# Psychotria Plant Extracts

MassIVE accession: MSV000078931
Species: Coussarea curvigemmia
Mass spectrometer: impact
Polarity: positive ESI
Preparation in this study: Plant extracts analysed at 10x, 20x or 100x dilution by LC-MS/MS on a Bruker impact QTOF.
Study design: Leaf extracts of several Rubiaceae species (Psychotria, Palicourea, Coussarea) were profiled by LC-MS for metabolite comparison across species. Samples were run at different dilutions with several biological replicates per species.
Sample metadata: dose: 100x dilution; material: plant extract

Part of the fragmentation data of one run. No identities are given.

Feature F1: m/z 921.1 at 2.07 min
{"masses": [275.9, 433.5, 453.5, 545.4, 566.3, 662.9, 677.2, 678.2, 789.1, 921.0], "heights": [40, 45, 63, 50, 47, 41, 171, 60, 133, 999]}

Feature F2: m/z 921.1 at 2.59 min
{"masses": [321.6, 431.5, 433.5, 545.4, 563.4, 566.3, 677.2, 789.1, 790.1, 921.0], "heights": [37, 34, 45, 34, 39, 40, 34, 131, 71, 999]}

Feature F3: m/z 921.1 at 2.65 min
{"masses": [256.7, 453.5, 565.4, 566.3, 657.3, 675.2, 677.2, 678.2, 789.1, 921.0], "heights": [36, 38, 53, 38, 42, 37, 144, 60, 124, 999]}

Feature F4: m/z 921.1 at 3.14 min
{"masses": [411.4, 453.5, 565.3, 677.2, 789.1, 790.1, 807.1, 831.6, 921.0, 921.2], "heights": [44, 39, 60, 161, 152, 51, 38, 35, 999, 54]}

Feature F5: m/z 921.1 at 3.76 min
{"masses": [256.7, 341.6, 433.5, 453.5, 565.3, 677.2, 678.2, 789.1, 920.9, 921.0], "heights": [49, 43, 43, 66, 58, 133, 38, 122, 41, 999]}

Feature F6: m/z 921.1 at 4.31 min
{"masses": [185.7, 205.8, 416.5, 433.5, 677.2, 758.8, 789.1, 790.1, 921.0, 921.2], "heights": [39, 34, 36, 39, 140, 42, 136, 37, 999, 41]}

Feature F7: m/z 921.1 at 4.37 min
{"masses": [145.9, 175.8, 321.6, 565.4, 628.3, 677.2, 678.2, 789.1, 920.9, 921.0], "heights": [37, 63, 52, 64, 34, 77, 58, 105, 40, 999]}

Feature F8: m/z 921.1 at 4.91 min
{"masses": [321.6, 565.4, 566.3, 652.6, 677.2, 678.2, 789.1, 790.1, 921.0, 921.2], "heights": [86, 57, 107, 48, 127, 77, 168, 84, 999, 74]}

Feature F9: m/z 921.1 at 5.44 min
{"masses": [103.6, 141.3, 453.5, 544.4, 565.4, 657.2, 677.2, 789.1, 790.1, 921.0], "heights": [43, 45, 45, 50, 62, 45, 115, 98, 43, 999]}

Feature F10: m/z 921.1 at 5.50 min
{"masses": [175.8, 250.6, 551.4, 563.4, 565.4, 566.3, 677.2, 789.1, 791.1, 921.0], "heights": [41, 54, 40, 52, 95, 67, 99, 132, 55, 999]}

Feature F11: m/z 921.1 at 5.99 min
{"masses": [250.6, 259.7, 319.6, 565.4, 566.4, 677.2, 678.2, 789.1, 790.1, 921.0], "heights": [42, 36, 38, 103, 34, 74, 37, 126, 40, 999]}

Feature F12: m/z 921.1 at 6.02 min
{"masses": [453.4, 453.5, 545.4, 565.3, 677.2, 711.4, 789.1, 790.1, 920.8, 921.0], "heights": [56, 48, 55, 99, 129, 51, 135, 43, 49, 999]}

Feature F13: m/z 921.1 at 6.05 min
{"masses": [230.3, 431.5, 453.5, 565.3, 566.4, 677.2, 678.3, 789.1, 921.0, 921.2], "heights": [49, 42, 57, 86, 39, 158, 85, 115, 999, 44]}

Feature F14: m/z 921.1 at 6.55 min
{"masses": [268.6, 299.6, 321.6, 328.6, 453.5, 657.3, 677.2, 722.0, 789.1, 921.0], "heights": [43, 51, 50, 39, 46, 43, 128, 49, 159, 999]}

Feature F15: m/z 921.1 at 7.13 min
{"masses": [224.4, 441.5, 561.1, 565.4, 566.3, 677.2, 686.0, 789.1, 790.1, 921.0], "heights": [33, 32, 32, 54, 44, 104, 33, 125, 58, 999]}

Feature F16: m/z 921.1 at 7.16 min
{"masses": [247.7, 284.9, 452.5, 565.4, 677.2, 732.0, 749.1, 789.1, 921.0, 921.1], "heights": [41, 48, 43, 78, 201, 44, 54, 106, 999, 56]}

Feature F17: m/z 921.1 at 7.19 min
{"masses": [342.6, 421.1, 431.5, 565.3, 677.2, 678.3, 742.3, 789.1, 921.0, 921.1], "heights": [56, 57, 57, 112, 127, 53, 51, 191, 999, 81]}

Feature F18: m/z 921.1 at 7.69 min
{"masses": [176.1, 185.7, 433.5, 453.5, 565.3, 677.2, 749.2, 789.1, 790.1, 921.0], "heights": [51, 49, 67, 55, 126, 92, 53, 130, 55, 999]}

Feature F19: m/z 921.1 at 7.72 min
{"masses": [321.6, 453.5, 462.0, 545.4, 565.4, 657.3, 658.3, 677.2, 789.1, 921.0], "heights": [73, 76, 84, 59, 67, 57, 63, 214, 195, 999]}

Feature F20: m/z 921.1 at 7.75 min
{"masses": [238.7, 268.6, 339.6, 453.5, 565.3, 677.2, 678.2, 710.6, 789.1, 921.0], "heights": [38, 44, 40, 48, 63, 48, 56, 44, 104, 999]}

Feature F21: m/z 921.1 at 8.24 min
{"masses": [453.5, 483.2, 565.3, 657.3, 677.2, 678.2, 788.9, 789.1, 920.9, 921.0], "heights": [52, 43, 80, 52, 78, 55, 48, 124, 43, 999]}

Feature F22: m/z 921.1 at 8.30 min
{"masses": [250.6, 324.6, 330.6, 453.5, 454.4, 565.4, 677.2, 778.4, 789.1, 921.0], "heights": [58, 58, 69, 67, 60, 97, 195, 64, 297, 999]}

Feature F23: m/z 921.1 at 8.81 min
{"masses": [279.6, 321.6, 453.5, 565.3, 677.2, 678.3, 781.3, 789.1, 847.7, 921.0], "heights": [66, 97, 188, 97, 133, 87, 60, 259, 63, 999]}

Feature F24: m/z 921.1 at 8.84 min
{"masses": [187.7, 330.6, 545.4, 565.3, 677.2, 724.8, 728.4, 755.0, 789.1, 921.0], "heights": [59, 56, 52, 92, 131, 53, 54, 55, 239, 999]}

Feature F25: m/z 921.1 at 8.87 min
{"masses": [227.7, 231.1, 251.9, 565.4, 566.3, 657.3, 677.2, 754.4, 789.1, 921.0], "heights": [55, 53, 54, 74, 82, 63, 134, 56, 91, 999]}

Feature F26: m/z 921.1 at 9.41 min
{"masses": [144.9, 319.6, 341.6, 543.4, 566.4, 677.2, 738.3, 789.1, 920.8, 921.0], "heights": [47, 41, 51, 70, 47, 53, 40, 139, 41, 999]}

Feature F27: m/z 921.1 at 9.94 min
{"masses": [413.5, 453.5, 474.2, 562.1, 565.4, 677.2, 789.1, 790.1, 920.9, 921.0], "heights": [59, 62, 60, 57, 69, 194, 131, 67, 69, 999]}

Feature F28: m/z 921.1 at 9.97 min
{"masses": [208.8, 250.7, 433.5, 454.4, 565.3, 659.8, 677.2, 789.1, 790.1, 921.0], "heights": [72, 59, 65, 79, 115, 67, 60, 98, 70, 999]}

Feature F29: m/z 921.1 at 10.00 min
{"masses": [203.8, 247.5, 247.7, 589.3, 655.3, 677.2, 789.1, 790.2, 921.0, 921.3], "heights": [49, 58, 62, 62, 60, 144, 203, 73, 999, 49]}

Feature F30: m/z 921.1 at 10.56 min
{"masses": [321.6, 496.9, 543.4, 618.3, 628.2, 657.2, 677.2, 767.3, 789.1, 921.0], "heights": [55, 60, 60, 59, 60, 73, 98, 60, 109, 999]}

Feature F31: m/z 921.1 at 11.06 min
{"masses": [319.6, 351.6, 383.7, 565.3, 566.4, 657.3, 677.2, 700.9, 789.1, 921.0], "heights": [58, 58, 58, 109, 63, 90, 154, 73, 85, 999]}

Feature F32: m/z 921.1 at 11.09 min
{"masses": [175.8, 308.6, 339.3, 389.7, 545.4, 653.4, 657.3, 677.2, 789.1, 921.0], "heights": [55, 55, 67, 58, 55, 62, 68, 211, 147, 999]}

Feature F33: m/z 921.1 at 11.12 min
{"masses": [167.8, 226.7, 266.7, 526.2, 664.5, 677.2, 789.1, 789.3, 790.1, 921.0], "heights": [77, 72, 77, 75, 83, 185, 232, 77, 121, 999]}

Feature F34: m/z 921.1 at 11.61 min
{"masses": [453.5, 523.4, 565.4, 676.7, 677.2, 733.9, 750.3, 787.1, 789.1, 921.0], "heights": [71, 67, 103, 75, 122, 67, 109, 66, 133, 999]}

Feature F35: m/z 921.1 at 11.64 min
{"masses": [206.7, 321.6, 451.5, 453.5, 565.3, 677.2, 678.2, 789.1, 921.0, 921.1], "heights": [74, 63, 68, 100, 116, 119, 65, 154, 999, 67]}

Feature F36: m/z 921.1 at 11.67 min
{"masses": [277.6, 432.4, 445.7, 454.5, 513.0, 543.5, 565.3, 677.2, 789.1, 921.0], "heights": [117, 90, 104, 99, 92, 102, 117, 153, 144, 999]}

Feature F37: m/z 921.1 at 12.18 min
{"masses": [152.0, 165.8, 433.5, 490.3, 501.0, 548.9, 565.4, 677.2, 789.1, 921.0], "heights": [55, 64, 60, 56, 59, 53, 63, 69, 149, 999]}

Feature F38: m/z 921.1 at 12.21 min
{"masses": [319.6, 565.4, 568.3, 657.3, 677.2, 678.2, 789.1, 878.7, 920.9, 921.0], "heights": [63, 60, 57, 65, 74, 63, 112, 84, 56, 999]}

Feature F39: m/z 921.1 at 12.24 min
{"masses": [268.6, 299.6, 336.6, 453.5, 565.3, 607.0, 677.2, 789.1, 790.2, 921.0], "heights": [58, 59, 58, 81, 64, 63, 110, 129, 77, 999]}

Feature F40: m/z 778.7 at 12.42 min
{"masses": [123.0, 162.9, 242.8, 243.8, 282.8, 349.7, 500.7, 518.7, 519.7, 778.6], "heights": [74, 79, 110, 76, 180, 79, 219, 158, 92, 999]}

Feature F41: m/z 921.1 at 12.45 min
{"masses": [398.5, 398.8, 536.9, 663.6, 677.2, 728.1, 789.1, 918.5, 919.5, 921.0], "heights": [83, 77, 87, 86, 139, 78, 245, 522, 212, 999]}

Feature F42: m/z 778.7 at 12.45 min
{"masses": [153.8, 232.9, 282.8, 328.9, 500.7, 501.7, 518.7, 582.7, 776.6, 778.6], "heights": [90, 89, 179, 79, 274, 166, 193, 83, 95, 999]}

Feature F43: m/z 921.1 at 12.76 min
{"masses": [106.8, 174.8, 226.7, 420.4, 431.5, 485.7, 519.3, 657.3, 677.2, 921.0], "heights": [96, 100, 134, 125, 121, 102, 105, 140, 321, 999]}

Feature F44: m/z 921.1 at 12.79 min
{"masses": [164.4, 226.7, 242.7, 319.6, 341.6, 453.5, 565.3, 677.2, 789.1, 921.0], "heights": [119, 125, 136, 132, 184, 121, 106, 329, 201, 999]}

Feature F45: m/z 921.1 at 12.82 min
{"masses": [226.7, 242.7, 291.2, 321.6, 420.4, 453.5, 454.5, 523.7, 677.3, 921.0], "heights": [143, 149, 121, 116, 149, 111, 127, 111, 243, 999]}

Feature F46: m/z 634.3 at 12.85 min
{"masses": [158.8, 226.7, 227.7, 362.5, 377.9, 378.9, 632.4, 632.5, 632.8, 634.4], "heights": [239, 999, 116, 168, 274, 141, 96, 160, 97, 96]}

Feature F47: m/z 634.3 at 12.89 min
{"masses": [158.8, 194.9, 226.7, 294.6, 362.5, 377.9, 430.9, 632.4, 632.8, 634.4], "heights": [244, 77, 999, 113, 197, 78, 84, 120, 508, 138]}

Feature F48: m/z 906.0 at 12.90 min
{"masses": [158.8, 206.4, 226.7, 294.6, 313.9, 362.5, 363.5, 430.4, 544.3, 558.9], "heights": [300, 83, 999, 218, 103, 262, 83, 248, 88, 84]}

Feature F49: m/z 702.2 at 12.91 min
{"masses": [101.5, 128.0, 158.8, 226.7, 282.0, 293.8, 301.9, 362.5, 441.7, 658.6], "heights": [125, 98, 347, 999, 118, 109, 102, 145, 111, 247]}

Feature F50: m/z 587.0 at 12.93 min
{"masses": [157.2, 303.9, 304.9, 586.9], "heights": [77, 999, 162, 105]}

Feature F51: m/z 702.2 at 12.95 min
{"masses": [137.0, 158.8, 195.9, 226.7, 285.8, 298.6, 312.0, 328.3, 358.8, 512.1], "heights": [161, 628, 78, 999, 92, 90, 96, 78, 78, 105]}

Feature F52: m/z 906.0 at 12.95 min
{"masses": [111.2, 158.8, 225.6, 226.7, 296.6, 362.5, 408.7, 430.4, 502.8, 568.2], "heights": [107, 296, 92, 999, 103, 431, 109, 442, 99, 101]}

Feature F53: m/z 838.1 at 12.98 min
{"masses": [158.8, 184.7, 226.7, 294.6, 362.5, 363.5, 430.4, 430.4, 484.7, 498.3], "heights": [353, 66, 999, 119, 220, 59, 68, 123, 61, 134]}

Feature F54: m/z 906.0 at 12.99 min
{"masses": [126.6, 158.8, 226.7, 294.6, 362.5, 430.4, 566.3, 569.8, 670.2, 903.1], "heights": [117, 287, 999, 230, 391, 248, 89, 99, 90, 92]}

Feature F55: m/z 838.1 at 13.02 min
{"masses": [158.8, 226.7, 287.9, 294.6, 362.5, 362.6, 377.7, 430.4, 500.8, 501.8], "heights": [397, 999, 99, 115, 400, 135, 115, 161, 202, 119]}

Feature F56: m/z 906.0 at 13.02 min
{"masses": [149.9, 158.8, 226.7, 227.7, 228.7, 294.6, 362.5, 363.6, 430.4, 500.8], "heights": [136, 274, 999, 125, 114, 123, 292, 116, 217, 255]}

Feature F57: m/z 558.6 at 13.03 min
{"masses": [140.8, 142.8, 212.8, 228.8, 405.4, 409.1, 480.8, 558.5, 558.8, 558.9], "heights": [75, 96, 73, 72, 78, 81, 86, 999, 237, 129]}

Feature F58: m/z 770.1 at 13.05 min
{"masses": [158.8, 167.5, 226.7, 245.1, 300.9, 362.5, 618.6, 716.7, 755.9, 767.9], "heights": [341, 101, 999, 90, 78, 342, 84, 78, 92, 98]}

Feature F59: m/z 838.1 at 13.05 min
{"masses": [144.7, 158.8, 226.7, 246.8, 351.2, 362.5, 367.5, 430.4, 498.4, 574.3], "heights": [84, 340, 999, 70, 69, 447, 70, 138, 121, 72]}

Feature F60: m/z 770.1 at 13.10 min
{"masses": [158.8, 226.7, 227.7, 294.6, 298.6, 362.5, 385.8, 430.4, 735.2, 770.2], "heights": [370, 999, 119, 94, 85, 223, 93, 220, 91, 85]}

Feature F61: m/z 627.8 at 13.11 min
{"masses": [99.2, 294.6, 450.9, 452.6, 462.7, 502.8, 618.3, 627.7, 627.8, 627.9], "heights": [85, 92, 86, 102, 99, 102, 88, 999, 92, 123]}

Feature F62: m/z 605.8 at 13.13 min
{"masses": [158.8, 226.7, 265.7, 298.6, 493.8, 602.7, 602.8, 603.7, 603.8, 605.7], "heights": [97, 134, 100, 96, 86, 94, 502, 170, 201, 999]}

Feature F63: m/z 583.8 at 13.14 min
{"masses": [174.7, 226.7, 242.7, 282.0, 300.9, 301.9, 581.8, 582.3, 583.7, 583.9], "heights": [51, 70, 65, 81, 155, 119, 60, 58, 999, 109]}

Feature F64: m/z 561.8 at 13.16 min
{"masses": [132.8, 306.9, 439.2, 514.8, 558.5, 558.8, 558.9, 559.8, 559.9, 561.8], "heights": [83, 67, 83, 126, 122, 663, 152, 150, 86, 999]}

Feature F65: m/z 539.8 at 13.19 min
{"masses": [221.7, 265.7, 336.6, 434.8, 527.7, 536.8, 537.9, 539.5, 539.6, 539.8], "heights": [105, 142, 108, 114, 140, 105, 155, 108, 118, 999]}

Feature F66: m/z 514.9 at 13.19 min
{"masses": [147.3, 158.8, 221.6, 226.7, 243.7, 349.7, 479.7, 484.8, 512.9, 514.8], "heights": [92, 189, 98, 102, 110, 94, 138, 106, 999, 921]}

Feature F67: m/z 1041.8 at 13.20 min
{"masses": [158.8, 198.7, 226.7, 227.7, 294.6, 362.5, 430.4, 498.4, 566.3, 648.1], "heights": [186, 102, 999, 118, 228, 345, 349, 212, 116, 104]}

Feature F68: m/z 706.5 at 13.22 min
{"masses": [148.0, 158.8, 226.7, 300.9, 323.6, 524.8, 619.3, 674.7, 706.2, 706.4], "heights": [85, 156, 279, 220, 96, 87, 110, 87, 101, 999]}

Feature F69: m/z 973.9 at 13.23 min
{"masses": [158.8, 226.7, 228.7, 294.6, 362.5, 430.4, 431.4, 498.4, 572.2, 801.2], "heights": [192, 999, 76, 137, 681, 290, 244, 117, 79, 77]}

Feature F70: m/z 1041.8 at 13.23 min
{"masses": [134.9, 158.8, 226.7, 271.9, 294.6, 362.5, 430.4, 521.3, 566.3, 634.2], "heights": [94, 350, 999, 103, 128, 328, 388, 92, 144, 118]}

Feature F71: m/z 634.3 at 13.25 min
{"masses": [107.1, 121.7, 158.8, 190.8, 226.7, 227.7, 297.2, 362.5, 387.8, 632.8], "heights": [80, 73, 706, 75, 999, 73, 80, 78, 78, 114]}

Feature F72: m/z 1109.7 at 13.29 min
{"masses": [226.7, 298.6, 362.5, 362.6, 430.4, 438.7, 498.4, 566.3, 634.2, 780.7], "heights": [999, 126, 271, 141, 322, 102, 267, 357, 98, 98]}

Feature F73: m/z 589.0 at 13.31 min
{"masses": [220.4, 260.8, 264.6, 282.0, 305.9, 306.9, 310.0, 586.8, 586.9, 588.9], "heights": [54, 54, 53, 78, 999, 273, 58, 62, 228, 75]}

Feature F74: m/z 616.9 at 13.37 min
{"masses": [149.0, 208.7, 226.7, 360.0, 374.2, 541.8, 613.7, 614.7, 614.9, 616.8], "heights": [80, 85, 126, 87, 87, 98, 119, 111, 141, 999]}

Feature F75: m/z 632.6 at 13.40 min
{"masses": [158.8, 188.8, 226.7, 236.7, 298.6, 362.5, 388.9, 538.2, 601.7, 632.5], "heights": [460, 49, 586, 60, 50, 70, 50, 54, 56, 999]}

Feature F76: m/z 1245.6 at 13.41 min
{"masses": [101.1, 158.8, 226.7, 265.7, 362.5, 430.4, 566.3, 581.7, 586.9, 702.1], "heights": [114, 257, 999, 154, 418, 306, 250, 125, 125, 190]}

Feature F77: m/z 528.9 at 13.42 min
{"masses": [158.8, 184.7, 186.7, 193.9, 206.8, 226.7, 344.0, 404.6, 460.8, 528.8], "heights": [69, 82, 64, 89, 80, 90, 66, 76, 71, 999]}

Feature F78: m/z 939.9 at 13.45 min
{"masses": [134.9, 158.8, 226.7, 265.7, 321.9, 362.5, 370.7, 566.3, 634.2, 768.9], "heights": [109, 241, 999, 269, 94, 147, 120, 132, 96, 102]}

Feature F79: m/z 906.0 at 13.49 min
{"masses": [158.8, 195.3, 226.7, 294.6, 362.5, 363.5, 395.6, 418.8, 430.4, 577.8], "heights": [317, 79, 999, 105, 227, 121, 74, 79, 295, 68]}

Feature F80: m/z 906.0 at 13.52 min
{"masses": [158.8, 226.7, 227.7, 283.0, 294.6, 362.5, 430.4, 498.4, 633.4, 826.2], "heights": [272, 999, 69, 66, 151, 198, 164, 74, 66, 77]}

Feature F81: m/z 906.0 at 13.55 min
{"masses": [226.7, 294.6, 330.8, 358.3, 362.5, 430.4, 432.5, 617.1, 647.1, 700.5], "heights": [999, 143, 90, 75, 417, 349, 71, 80, 73, 82]}

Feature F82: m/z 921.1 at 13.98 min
{"masses": [291.6, 321.6, 417.0, 453.4, 545.4, 565.3, 566.3, 677.2, 789.1, 921.0], "heights": [47, 89, 47, 61, 91, 83, 63, 137, 181, 999]}
